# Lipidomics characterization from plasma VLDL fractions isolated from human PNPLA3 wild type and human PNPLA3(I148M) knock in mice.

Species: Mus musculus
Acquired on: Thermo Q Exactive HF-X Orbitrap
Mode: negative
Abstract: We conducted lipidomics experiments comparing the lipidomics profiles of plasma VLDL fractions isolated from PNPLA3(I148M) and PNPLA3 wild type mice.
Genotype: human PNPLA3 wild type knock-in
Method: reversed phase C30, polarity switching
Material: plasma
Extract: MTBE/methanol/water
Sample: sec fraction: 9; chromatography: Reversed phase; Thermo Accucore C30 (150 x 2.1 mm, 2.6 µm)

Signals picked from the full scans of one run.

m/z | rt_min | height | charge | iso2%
572.8878 | 0.70 | 1.3e5 | - | -
554.8740 | 0.70 | 6.0e4 | - | -
282.9429 | 0.70 | 5.4e4 | - | -
226.9655 | 0.70 | 4.9e4 | - | -
618.8677 | 0.73 | 7.7e4 | - | -
229.0080 | 0.73 | 7.7e4 | - | -
568.8932 | 0.73 | 5.3e4 | - | -
249.0022 | 0.76 | 1.9e5 | - | -
606.8491 | 0.76 | 9.8e4 | - | -
250.9807 | 0.77 | 6.0e4 | - | -
316.9610 | 0.77 | 4.8e4 | - | -
212.8818 | 0.79 | 1.4e5 | - | -
424.8886 | 0.79 | 9.4e4 | - | -
236.9292 | 0.79 | 6.6e4 | - | -
224.8953 | 0.79 | 6.5e4 | - | -
562.8747 | 0.82 | 1.8e5 | - | -
248.7301 | 0.82 | 1.1e5 | - | -
371.8764 | 0.82 | 5.9e4 | - | -
210.8839 | 0.84 | 1.9e5 | - | -
248.9408 | 0.84 | 1.8e5 | - | -
369.8785 | 0.84 | 1.1e5 | - | -
347.8761 | 0.84 | 8.3e4 | - | -
249.2137 | 0.84 | 7.6e4 | - | -
349.8736 | 0.84 | 6.2e4 | - | -
346.9978 | 0.88 | 6.1e4 | - | -
426.8862 | 0.88 | 5.7e4 | - | -
312.0429 | 0.88 | 5.5e4 | - | -
622.8618 | 0.89 | 6.3e4 | - | -
550.8815 | 0.89 | 4.8e4 | - | -
339.9046 | 0.91 | 1.4e5 | - | -
378.9330 | 0.91 | 1.0e5 | - | -
224.8034 | 0.91 | 7.4e4 | - | -
208.0727 | 0.91 | 7.3e4 | - | -
392.8199 | 0.91 | 6.4e4 | - | -
384.9359 | 0.91 | 5.9e4 | - | -
222.8977 | 0.94 | 7.9e4 | - | -
221.8006 | 0.95 | 9.6e4 | - | -
225.7957 | 0.95 | 8.4e4 | - | -
283.8562 | 0.98 | 1.8e5 | - | -
224.9741 | 0.98 | 1.6e5 | - | -
268.8009 | 0.98 | 9.6e4 | - | -
466.9450 | 0.98 | 7.5e4 | - | -
262.9896 | 0.98 | 6.7e4 | - | -
249.1206 | 0.98 | 6.1e4 | - | -
301.5243 | 0.98 | 5.2e4 | - | -
316.9610 | 1.00 | 1.9e5 | - | -
231.9174 | 1.00 | 1.8e5 | - | -
269.8446 | 1.00 | 1.7e5 | - | -
225.8972 | 1.00 | 1.4e5 | - | -
212.9106 | 1.00 | 1.1e5 | - | -
213.8730 | 1.00 | 8.7e4 | - | -
363.9256 | 1.00 | 8.0e4 | - | -
219.8625 | 1.01 | 2.0e5 | - | -
316.9487 | 1.01 | 2.0e5 | - | -
349.9457 | 1.01 | 1.8e5 | - | -
218.9652 | 1.01 | 1.1e5 | - | -
216.8795 | 1.01 | 9.3e4 | - | -
296.8905 | 1.01 | 8.2e4 | - | -
298.8879 | 1.01 | 6.7e4 | - | -
222.8782 | 1.03 | 1.4e5 | - | -
496.8688 | 1.03 | 1.3e5 | - | -
533.9090 | 1.03 | 7.6e4 | - | -
474.9270 | 1.03 | 6.9e4 | - | -
249.1173 | 1.03 | 6.1e4 | - | -
535.9062 | 1.03 | 6.0e4 | - | -
521.8902 | 1.03 | 5.5e4 | - | -
510.8835 | 1.04 | 1.6e5 | - | -
458.9134 | 1.04 | 1.4e5 | - | -
460.9106 | 1.04 | 1.4e5 | - | -
508.8878 | 1.04 | 1.3e5 | - | -
544.8461 | 1.04 | 1.2e5 | - | -
542.8501 | 1.04 | 1.1e5 | - | -
220.8775 | 1.04 | 9.6e4 | - | -
374.9070 | 1.04 | 7.9e4 | - | -
512.8812 | 1.04 | 7.2e4 | - | -
364.8779 | 1.04 | 5.2e4 | - | -
306.1062 | 1.06 | 1.2e5 | - | -
462.9075 | 1.06 | 8.0e4 | - | -
259.9362 | 1.06 | 7.0e4 | - | -
492.8747 | 1.07 | 1.3e5 | - | -
452.9234 | 1.07 | 6.5e4 | - | -
546.8425 | 1.07 | 5.4e4 | - | -
225.0169 | 1.07 | 5.0e4 | - | -
248.9448 | 1.09 | 1.8e5 | - | -
284.1141 | 1.09 | 1.4e5 | - | -
530.8296 | 1.09 | 1.0e5 | - | -
472.9341 | 1.09 | 8.8e4 | - | -
298.1298 | 1.09 | 8.2e4 | - | -
239.0673 | 1.09 | 6.9e4 | - | -
261.1205 | 1.09 | 6.7e4 | - | -
498.8662 | 1.09 | 6.5e4 | - | -
226.9656 | 1.09 | 6.4e4 | - | -
456.9158 | 1.09 | 6.4e4 | - | -
213.0556 | 1.09 | 6.3e4 | - | -
214.1449 | 1.09 | 5.5e4 | - | -
247.1055 | 1.09 | 5.4e4 | - | -
225.0068 | 1.09 | 5.0e4 | - | -
273.1348 | 1.09 | 4.8e4 | - | -
494.8718 | 1.10 | 1.6e5 | - | -
249.0068 | 1.10 | 1.6e5 | - | -
248.8264 | 1.10 | 5.0e4 | - | -
227.0714 | 1.12 | 7.4e4 | - | -
514.9219 | 1.12 | 7.2e4 | - | -
456.8984 | 1.12 | 6.1e4 | - | -
207.8308 | 1.12 | 5.6e4 | - | -
297.9855 | 1.12 | 5.4e4 | - | -
552.9426 | 1.12 | 5.4e4 | - | -
506.8718 | 1.12 | 5.0e4 | - | -
227.0282 | 1.12 | 4.9e4 | - | -
227.0928 | 1.12 | 4.8e4 | - | -
299.8667 | 1.13 | 4.9e4 | - | -
228.1603 | 1.15 | 1.1e5 | - | -
528.8327 | 1.15 | 8.5e4 | - | -
526.8360 | 1.15 | 7.6e4 | - | -
238.0724 | 1.15 | 6.2e4 | - | -
259.0364 | 1.15 | 5.0e4 | - | -
384.9360 | 1.16 | 8.7e4 | - | -
229.0378 | 1.16 | 4.8e4 | - | -
447.1350 | 1.18 | 2.0e5 | - | -
281.0838 | 1.18 | 1.1e5 | - | -
271.1553 | 1.18 | 7.1e4 | - | -
305.1190 | 1.20 | 7.5e4 | - | -
844.9479 | 1.20 | 6.5e4 | - | -
273.8280 | 1.21 | 1.3e5 | - | -
258.1354 | 1.21 | 8.2e4 | - | -
269.1401 | 1.23 | 7.8e4 | - | -
237.0758 | 1.23 | 5.9e4 | - | -
284.9431 | 1.23 | 5.4e4 | - | -
624.8590 | 1.24 | 6.7e4 | - | -
343.0877 | 1.24 | 5.0e4 | - | -
295.1556 | 1.25 | 1.2e5 | - | -
251.0916 | 1.25 | 7.5e4 | - | -
247.7951 | 1.25 | 5.0e4 | - | -
249.0021 | 1.27 | 2.0e5 | - | -
213.0557 | 1.27 | 1.1e5 | - | -
246.8527 | 1.27 | 6.8e4 | - | -
221.0820 | 1.27 | 6.3e4 | - | -
229.0508 | 1.27 | 6.2e4 | - | -
348.8578 | 1.27 | 6.2e4 | - | -
253.1448 | 1.28 | 1.8e5 | - | -
201.1130 | 1.28 | 1.6e5 | - | -
209.1544 | 1.28 | 9.5e4 | - | -
322.9709 | 1.28 | 9.1e4 | - | -
618.8677 | 1.28 | 7.9e4 | - | -
248.8504 | 1.28 | 7.1e4 | - | -
258.0776 | 1.28 | 6.7e4 | - | -
272.8990 | 1.28 | 6.6e4 | - | -
538.9731 | 1.30 | 1.4e5 | - | -
215.1285 | 1.31 | 6.0e4 | - | -
324.9683 | 1.31 | 5.4e4 | - | -
221.8006 | 1.36 | 1.5e5 | - | -
267.8478 | 1.36 | 5.3e4 | - | -
448.0424 | 1.38 | 1.9e5 | - | -
225.7957 | 1.38 | 1.4e5 | - | -
333.0773 | 1.38 | 1.1e5 | - | -
236.1056 | 1.41 | 1.1e5 | - | -
248.8275 | 1.41 | 5.8e4 | - | -
215.0510 | 1.42 | 5.9e4 | - | -
304.9145 | 1.42 | 5.7e4 | - | -
221.1543 | 1.42 | 5.5e4 | - | -
235.1704 | 1.44 | 9.1e4 | - | -
446.9065 | 1.44 | 5.5e4 | - | -
242.0827 | 1.45 | 1.6e5 | - | -
317.0823 | 1.45 | 7.9e4 | - | -
523.1017 | 1.47 | 1.8e5 | 1 | -
534.9313 | 1.47 | 5.0e4 | - | -
409.1087 | 1.48 | 1.9e5 | - | -
410.1123 | 1.48 | 8.8e4 | - | -
226.8009 | 1.48 | 8.4e4 | - | -
312.9200 | 1.48 | 5.4e4 | - | -
514.9215 | 1.48 | 4.9e4 | - | -
249.0066 | 1.50 | 1.7e5 | - | -
282.0985 | 1.51 | 8.5e4 | - | -
249.1188 | 1.51 | 5.3e4 | - | -
248.9373 | 1.53 | 9.6e4 | - | -
250.9808 | 1.53 | 5.9e4 | - | -
343.9953 | 1.53 | 4.9e4 | - | -
285.9092 | 1.54 | 5.3e4 | - | -
229.0375 | 1.56 | 6.0e4 | - | -
293.1402 | 1.57 | 1.0e5 | - | -
357.9048 | 1.57 | 5.8e4 | - | -
249.9637 | 1.57 | 5.8e4 | - | -
224.9705 | 1.59 | 8.5e4 | - | -
239.0673 | 1.59 | 8.1e4 | - | -
500.9064 | 1.59 | 6.1e4 | - | -
297.9854 | 1.59 | 5.5e4 | - | -
278.1405 | 1.59 | 5.0e4 | - | -
508.8929 | 1.62 | 4.9e4 | - | -
289.0876 | 1.66 | 1.1e5 | - | -
212.9790 | 1.66 | 7.5e4 | - | -
301.5260 | 1.66 | 5.1e4 | - | -
236.9296 | 1.68 | 2.0e5 | - | -
265.1485 | 1.68 | 1.8e5 | - | -
247.7953 | 1.68 | 6.0e4 | - | -
224.8034 | 1.69 | 1.0e5 | - | -
222.8977 | 1.72 | 1.0e5 | - | -
249.2137 | 1.79 | 7.5e4 | - | -
610.8418 | 1.79 | 5.3e4 | - | -
233.1544 | 1.79 | 5.3e4 | - | -
247.1055 | 1.79 | 5.2e4 | - | -
